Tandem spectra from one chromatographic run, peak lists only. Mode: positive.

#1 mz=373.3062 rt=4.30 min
46.069 ... 325
73.048 ... 375
79.056 ... 151
81.069 ... 153
91.055 ... 152
107.087 ... 155
131.088 ... 183
135.079 ... 232
147.079 ... 145
163.116 ... 178
252.966 ... 222
267.013 ... 228
268.999 ... 736
275.197 ... 629
283.049 ... 269
292.225 ... 307
292.241 ... 153
293.212 ... 273
299.092 ... 380
310.235 ... 457
355.073 ... 150
357.077 ... 999

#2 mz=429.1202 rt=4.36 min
65.039 ... 42
102.123 ... 79
133.104 ... 120
149.022 ... 796
151.110 ... 128
168.141 ... 68
175.039 ... 34
179.069 ... 70
186.080 ... 142
193.050 ... 598
224.105 ... 39
237.074 ... 80
248.100 ... 82
341.069 ... 939
341.085 ... 337
348.190 ... 195
366.196 ... 648
385.091 ... 819
429.125 ... 999

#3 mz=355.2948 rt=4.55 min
46.068 ... 238
73.049 ... 425
93.073 ... 169
97.066 ... 230
105.060 ... 240
105.073 ... 299
107.086 ... 302
119.091 ... 255
131.085 ... 268
133.065 ... 202
142.124 ... 139
145.104 ... 141
152.112 ... 288
175.122 ... 155
219.174 ... 87
229.061 ... 265
239.100 ... 90
250.977 ... 278
267.000 ... 860
275.194 ... 388
275.207 ... 291
292.228 ... 999

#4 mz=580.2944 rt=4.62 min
46.067 ... 43
147.038 ... 77
155.074 ... 318
173.084 ... 126
345.162 ... 296
367.131 ... 122
580.295 ... 999

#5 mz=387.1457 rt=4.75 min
81.070 ... 24
93.068 ... 19
107.050 ... 139
123.047 ... 74
137.061 ... 289
163.040 ... 325
171.078 ... 35
191.032 ... 37
217.086 ... 59
235.105 ... 21
245.079 ... 105
287.089 ... 91
369.183 ... 51
387.149 ... 999

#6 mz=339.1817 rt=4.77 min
60.081 ... 138
69.036 ... 332
71.049 ... 150
77.039 ... 117
81.034 ... 40
85.031 ... 123
87.046 ... 41
93.070 ... 386
99.041 ... 44
103.052 ... 45
105.070 ... 999
105.087 ... 182
147.064 ... 269
215.080 ... 65
281.046 ... 223

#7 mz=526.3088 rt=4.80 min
136.078 ... 79
199.146 ... 128
248.161 ... 999
253.165 ... 36
526.314 ... 156

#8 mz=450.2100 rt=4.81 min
95.049 ... 79
119.087 ... 66
147.079 ... 49
153.056 ... 25
179.077 ... 108
189.060 ... 208
225.091 ... 30
253.082 ... 337
281.081 ... 999
285.108 ... 102
313.103 ... 393
331.122 ... 220
369.208 ... 349
397.232 ... 201
397.240 ... 80

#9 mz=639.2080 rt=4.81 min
95.080 ... 29
137.056 ... 46
224.099 ... 44
251.112 ... 62
339.120 ... 108
367.108 ... 75
369.126 ... 94
411.103 ... 100
428.095 ... 41
428.114 ... 91
428.129 ... 386
456.082 ... 63
471.133 ... 999
471.156 ... 107
471.168 ... 43
639.206 ... 124

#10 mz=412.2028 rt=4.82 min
79.055 ... 51
137.057 ... 135
201.129 ... 81
210.081 ... 999
252.093 ... 547

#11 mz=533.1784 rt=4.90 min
137.061 ... 183
161.061 ... 81
177.054 ... 77
215.071 ... 127
264.084 ... 113
275.067 ... 115
279.100 ... 155
289.091 ... 200
291.067 ... 89
301.126 ... 80
305.180 ... 121
307.093 ... 999
309.999 ... 81
315.105 ... 82
321.114 ... 404
339.123 ... 607
353.103 ... 87
480.234 ... 101
497.152 ... 77
498.237 ... 232
515.254 ... 157
515.313 ... 79

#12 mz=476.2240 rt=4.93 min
89.057 ... 96
133.066 ... 39
137.060 ... 397
147.044 ... 390
149.059 ... 41
171.106 ... 177
177.057 ... 45
179.065 ... 431
179.084 ... 181
215.063 ... 149
215.070 ... 149
235.075 ... 52
279.095 ... 113
289.085 ... 231
307.084 ... 59
307.098 ... 178
307.118 ... 178
321.115 ... 182
339.117 ... 999
441.186 ... 783
458.209 ... 145

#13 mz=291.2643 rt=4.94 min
45.040 ... 24
46.068 ... 402
55.055 ... 20
67.055 ... 30
81.070 ... 122
91.055 ... 26
95.086 ... 70
99.048 ... 72
111.012 ... 38
123.119 ... 20
147.122 ... 44
182.147 ... 146
182.160 ... 37
214.178 ... 999
227.210 ... 54

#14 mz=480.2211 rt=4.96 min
87.043 ... 26
161.059 ... 108
181.045 ... 114
202.214 ... 121
275.170 ... 141
311.090 ... 999
343.104 ... 52

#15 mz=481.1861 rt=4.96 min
105.071 ... 87
195.113 ... 30
312.087 ... 168
344.132 ... 354
379.117 ... 82
481.179 ... 999

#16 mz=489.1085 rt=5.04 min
149.099 ... 56
161.128 ... 58
270.094 ... 150
295.085 ... 274
328.048 ... 82
351.133 ... 128
359.110 ... 129
361.139 ... 195
371.123 ... 855
372.113 ... 44
389.136 ... 539
395.157 ... 181
399.134 ... 409
417.117 ... 999
417.134 ... 441
417.150 ... 139
443.114 ... 431
443.140 ... 96
445.103 ... 48
445.124 ... 48
471.276 ... 74
489.110 ... 226

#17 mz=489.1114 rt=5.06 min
155.072 ... 44
247.133 ... 112
262.244 ... 173
295.091 ... 657
361.113 ... 68
361.133 ... 101
361.152 ... 135
371.109 ... 171
371.129 ... 69
386.125 ... 35
387.110 ... 105
389.124 ... 403
399.141 ... 195
415.146 ... 109
417.122 ... 999
429.170 ... 147
443.111 ... 187
443.138 ... 150
443.180 ... 112
453.290 ... 38
454.192 ... 114
471.201 ... 154

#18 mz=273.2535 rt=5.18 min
46.068 ... 515
67.055 ... 155
81.068 ... 137
91.058 ... 145
95.085 ... 74
109.104 ... 396
175.146 ... 999

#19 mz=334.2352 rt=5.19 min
81.073 ... 26
334.237 ... 999

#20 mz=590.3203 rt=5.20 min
46.071 ... 581
86.096 ... 530
100.111 ... 285
545.276 ... 999

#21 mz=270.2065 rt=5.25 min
46.067 ... 170
95.089 ... 27
119.083 ... 61
133.099 ... 64
195.105 ... 117
225.145 ... 999

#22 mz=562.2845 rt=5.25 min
83.050 ... 55
111.045 ... 71
155.066 ... 103
173.081 ... 690
217.114 ... 133
227.130 ... 68
345.148 ... 433
545.203 ... 35
545.241 ... 403
545.265 ... 999
562.292 ... 107

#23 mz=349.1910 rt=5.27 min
77.044 ... 59
95.079 ... 49
103.056 ... 305
105.075 ... 86
108.054 ... 43
122.069 ... 55
131.050 ... 999
133.070 ... 77
134.076 ... 58
163.069 ... 43
182.091 ... 68
201.142 ... 47

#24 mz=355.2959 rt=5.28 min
46.070 ... 146
85.069 ... 85
91.057 ... 88
95.049 ... 195
95.086 ... 120
97.064 ... 61
105.066 ... 95
109.064 ... 305
119.088 ... 135
133.098 ... 71
147.119 ... 150
159.114 ... 311
161.131 ... 196
171.035 ... 81
199.046 ... 87
219.171 ... 137
233.189 ... 141
275.206 ... 919
292.228 ... 999
293.217 ... 317
310.228 ... 326
337.107 ... 57

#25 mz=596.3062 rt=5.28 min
85.064 ... 45
153.054 ... 30
177.053 ... 33
179.065 ... 229
215.065 ... 108
307.090 ... 493
317.135 ... 999
334.240 ... 45
339.127 ... 473
357.128 ... 277
441.175 ... 103
441.202 ... 205
561.258 ... 174

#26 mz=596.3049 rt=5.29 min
85.064 ... 259
131.050 ... 241
147.046 ... 289
177.060 ... 149
179.063 ... 75
179.075 ... 113
203.073 ... 280
205.158 ... 80
215.074 ... 41
233.075 ... 343
279.098 ... 258
294.248 ... 337
297.120 ... 48
301.096 ... 195
307.090 ... 688
317.138 ... 999
339.124 ... 826
357.209 ... 53
409.172 ... 57
441.185 ... 589
459.202 ... 180
561.285 ... 66

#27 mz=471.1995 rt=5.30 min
161.059 ... 248
163.039 ... 400
167.075 ... 303
179.033 ... 236
203.107 ... 683
217.085 ... 303
219.049 ... 246
221.116 ... 611
235.087 ... 345
245.084 ... 398
276.084 ... 260
287.068 ... 232
291.098 ... 417
301.100 ... 238
305.095 ... 273
319.099 ... 384
337.111 ... 233
351.117 ... 623
369.125 ... 301
435.183 ... 775
453.183 ... 999
453.303 ... 375

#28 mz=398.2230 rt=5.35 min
93.037 ... 82
149.021 ... 39
236.098 ... 147
314.177 ... 56
332.188 ... 116
334.203 ... 999
334.231 ... 58
352.218 ... 90
398.225 ... 42

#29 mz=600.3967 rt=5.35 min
86.095 ... 193
185.166 ... 63
307.193 ... 41
325.211 ... 209
325.219 ... 83
353.203 ... 152
583.308 ... 447
583.363 ... 999

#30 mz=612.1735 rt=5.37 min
149.021 ... 237
193.049 ... 600
223.082 ... 268
237.074 ... 379
267.000 ... 122
268.002 ... 195
268.997 ... 110
281.050 ... 150
334.238 ... 519
355.073 ... 436
357.052 ... 113
357.072 ... 465
385.088 ... 161
429.110 ... 170
452.212 ... 127
533.105 ... 103
534.150 ... 241
549.166 ... 455
577.129 ... 999
577.182 ... 215
577.245 ... 108
612.170 ... 388

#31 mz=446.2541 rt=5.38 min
60.083 ... 529
60.088 ... 302
105.071 ... 999
121.062 ... 857

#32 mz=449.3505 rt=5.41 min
69.033 ... 51
74.097 ... 999
91.056 ... 147
105.070 ... 378
106.071 ... 220
121.061 ... 118
121.068 ... 68
147.063 ... 37
302.188 ... 401
376.256 ... 653
388.182 ... 303
449.346 ... 717

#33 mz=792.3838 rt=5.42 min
80.050 ... 23
105.070 ... 382
106.073 ... 133
121.064 ... 138
122.068 ... 49
147.065 ... 42
226.062 ... 25
267.122 ... 81
268.126 ... 85
269.125 ... 25
281.101 ... 25
282.103 ... 36
346.120 ... 43
387.179 ... 397
388.182 ... 999
389.186 ... 610
404.205 ... 105
405.210 ... 182
406.155 ... 68
406.210 ... 121
406.652 ... 22

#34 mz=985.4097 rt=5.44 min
105.069 ... 29
226.065 ... 47
286.095 ... 215
346.124 ... 314
406.152 ... 999
406.655 ... 198
409.162 ... 743
425.124 ... 46
497.159 ... 44
582.376 ... 21
599.238 ... 631
599.295 ... 38
599.741 ... 247

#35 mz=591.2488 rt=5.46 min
94.065 ... 36
105.069 ... 154
105.078 ... 58
131.954 ... 172
136.036 ... 44
158.051 ... 588
218.074 ... 412
278.105 ... 999
338.131 ... 517
361.113 ... 71
398.150 ... 75
545.069 ... 262
555.262 ... 176

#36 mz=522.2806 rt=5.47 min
91.055 ... 149
105.072 ... 117
119.048 ... 57
121.089 ... 42
124.986 ... 21
136.076 ... 110
136.113 ... 999
334.239 ... 52
409.148 ... 77
451.269 ... 60
463.114 ... 61
469.291 ... 82
487.285 ... 63
487.307 ... 63
487.360 ... 63

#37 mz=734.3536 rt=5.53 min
111.042 ... 43
155.068 ... 101
173.077 ... 120
373.182 ... 234
404.210 ... 81
517.231 ... 92
717.313 ... 619
717.338 ... 999
717.472 ... 54
734.343 ... 438

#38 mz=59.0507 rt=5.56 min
41.040 ... 58
42.014 ... 126
43.020 ... 999
44.028 ... 47
53.008 ... 38
59.051 ... 86

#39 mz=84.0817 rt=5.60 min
41.041 ... 194
42.036 ... 999
43.057 ... 125
43.063 ... 37
57.937 ... 58
68.047 ... 47

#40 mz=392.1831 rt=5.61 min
80.051 ... 999
87.044 ... 46
87.052 ... 92
107.050 ... 34
121.062 ... 145
133.059 ... 76
134.066 ... 134
149.024 ... 282
150.027 ... 162

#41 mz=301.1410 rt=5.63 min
60.083 ... 397
91.055 ... 733
95.083 ... 999
127.004 ... 866
127.015 ... 289

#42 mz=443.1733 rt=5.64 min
137.061 ... 89
163.040 ... 49
323.090 ... 410
373.085 ... 368
381.077 ... 668
396.110 ... 151
413.117 ... 696
428.142 ... 236
443.173 ... 999

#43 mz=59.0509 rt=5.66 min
41.040 ... 73
42.013 ... 104
43.020 ... 999
44.029 ... 31
44.041 ... 24
59.049 ... 44

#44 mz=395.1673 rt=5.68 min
80.049 ... 24
177.055 ... 35
349.186 ... 99
395.171 ... 999

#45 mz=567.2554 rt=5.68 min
86.098 ... 145
109.101 ... 327
254.213 ... 999
277.214 ... 782
296.259 ... 269

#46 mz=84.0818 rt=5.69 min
41.041 ... 197
42.036 ... 999
43.056 ... 96
43.061 ... 57
57.937 ... 25
68.048 ... 36

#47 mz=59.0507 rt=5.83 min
41.040 ... 63
42.015 ... 218
43.021 ... 999
44.028 ... 68
51.998 ... 27
53.006 ... 34
59.051 ... 115

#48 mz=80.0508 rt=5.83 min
50.018 ... 44
51.026 ... 95
53.041 ... 308
78.035 ... 120
80.050 ... 999

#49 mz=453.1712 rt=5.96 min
80.050 ... 104
81.046 ... 23
81.052 ... 8
109.098 ... 36
129.068 ... 10
149.063 ... 52
171.081 ... 11
181.052 ... 23
189.101 ... 35
201.087 ... 18
221.113 ... 13
395.175 ... 17
453.171 ... 999

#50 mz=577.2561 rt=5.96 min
55.057 ... 71
83.050 ... 999
86.095 ... 118
97.026 ... 142
101.061 ... 128
127.038 ... 90
209.079 ... 462
227.090 ... 553
227.111 ... 48
242.245 ... 50
245.100 ... 675
287.106 ... 108
287.129 ... 270
290.270 ... 544
309.134 ... 225
327.141 ... 578
335.116 ... 58
471.183 ... 139
489.202 ... 353
505.291 ... 72
507.209 ... 288
577.261 ... 614

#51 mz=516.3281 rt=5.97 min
98.975 ... 141
102.127 ... 999
119.083 ... 748
124.992 ... 106
191.982 ... 131
229.045 ... 287
382.083 ... 741
453.157 ... 101
470.152 ... 154

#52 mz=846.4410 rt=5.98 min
119.086 ... 261
135.080 ... 83
281.139 ... 103
295.119 ... 28
397.198 ... 29
415.210 ... 999
416.215 ... 22
432.237 ... 251

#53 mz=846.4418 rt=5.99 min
119.086 ... 279
135.081 ... 107
281.138 ... 160
295.118 ... 42
397.202 ... 37
415.210 ... 999
416.221 ... 29
432.237 ... 257

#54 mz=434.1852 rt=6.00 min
91.054 ... 66
98.976 ... 64
107.085 ... 177
108.089 ... 72
119.085 ... 999
120.089 ... 488
121.093 ... 133
124.990 ... 79
135.079 ... 272
136.084 ... 180
137.085 ... 72
144.025 ... 68
166.037 ... 128
185.011 ... 102
227.084 ... 52
233.076 ... 133
257.032 ... 58
282.138 ... 59
300.111 ... 121
319.083 ... 59
367.144 ... 140
417.214 ... 208

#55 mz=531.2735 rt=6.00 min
91.054 ... 33
111.044 ... 23
119.085 ... 999
133.064 ... 147
135.081 ... 23
261.115 ... 23
263.127 ... 95
307.117 ... 27
397.197 ... 38
411.179 ... 43
531.269 ... 184

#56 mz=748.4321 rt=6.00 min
119.086 ... 40
120.088 ... 26
135.080 ... 25
166.039 ... 28
300.101 ... 30
316.284 ... 39
332.219 ... 126
333.215 ... 59
334.234 ... 959
334.292 ... 79
415.201 ... 88
415.215 ... 97
416.216 ... 80
417.217 ... 62
432.239 ... 27
433.236 ... 27
434.228 ... 36
434.680 ... 27
437.195 ... 999
438.184 ... 45
438.200 ... 150
439.196 ... 172

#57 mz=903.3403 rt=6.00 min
119.084 ... 45
334.244 ... 25
397.204 ... 21
415.211 ... 166
416.212 ... 113
437.194 ... 58
437.211 ... 22
453.162 ... 122
489.134 ... 999
489.276 ... 38
490.133 ... 23
499.167 ... 31
867.362 ... 189
886.431 ... 31
886.570 ... 31
903.348 ... 261

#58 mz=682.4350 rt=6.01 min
107.088 ... 28
119.086 ... 285
135.077 ... 31
149.131 ... 33
205.190 ... 51
215.185 ... 26
251.192 ... 514
268.168 ... 29
268.226 ... 999
275.187 ... 59
293.206 ... 23
310.231 ... 71
415.208 ... 271
499.165 ... 60

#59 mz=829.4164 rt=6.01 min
117.068 ... 35
119.086 ... 548
135.081 ... 115
251.221 ... 21
253.145 ... 21
263.129 ... 63
281.138 ... 101
295.119 ... 78
307.119 ... 68
397.196 ... 159
411.181 ... 83
413.179 ... 53
415.208 ... 932
453.167 ... 69
499.181 ... 29
516.155 ... 49
531.270 ... 999

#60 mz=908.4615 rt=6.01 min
80.050 ... 209
119.085 ... 137
135.082 ... 45
281.134 ... 22
415.209 ... 568
432.232 ... 24
494.252 ... 999

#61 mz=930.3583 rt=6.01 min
382.081 ... 47
415.219 ... 101
416.215 ... 28
453.160 ... 22
516.156 ... 999

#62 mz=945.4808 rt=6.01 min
119.085 ... 263
133.062 ... 72
263.132 ... 161
397.193 ... 146
397.220 ... 44
411.183 ... 112
415.191 ... 45
415.204 ... 67
516.149 ... 100
516.169 ... 25
531.111 ... 169
531.270 ... 999

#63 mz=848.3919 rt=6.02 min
119.086 ... 302
120.089 ... 126
135.081 ... 77
136.085 ... 32
281.138 ... 65
282.142 ... 57
283.144 ... 21
415.210 ... 391
416.215 ... 999
417.218 ... 670
432.238 ... 119
433.240 ... 162
434.184 ... 38
434.245 ... 132

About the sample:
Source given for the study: unidentified soil organisms
Instrument: TripleTOF 5600
Study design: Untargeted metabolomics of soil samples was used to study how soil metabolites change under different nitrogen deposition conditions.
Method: positive mode, TripleTOF 5600
Material: soil
Data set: Nitrogen deposition soil samples
Repository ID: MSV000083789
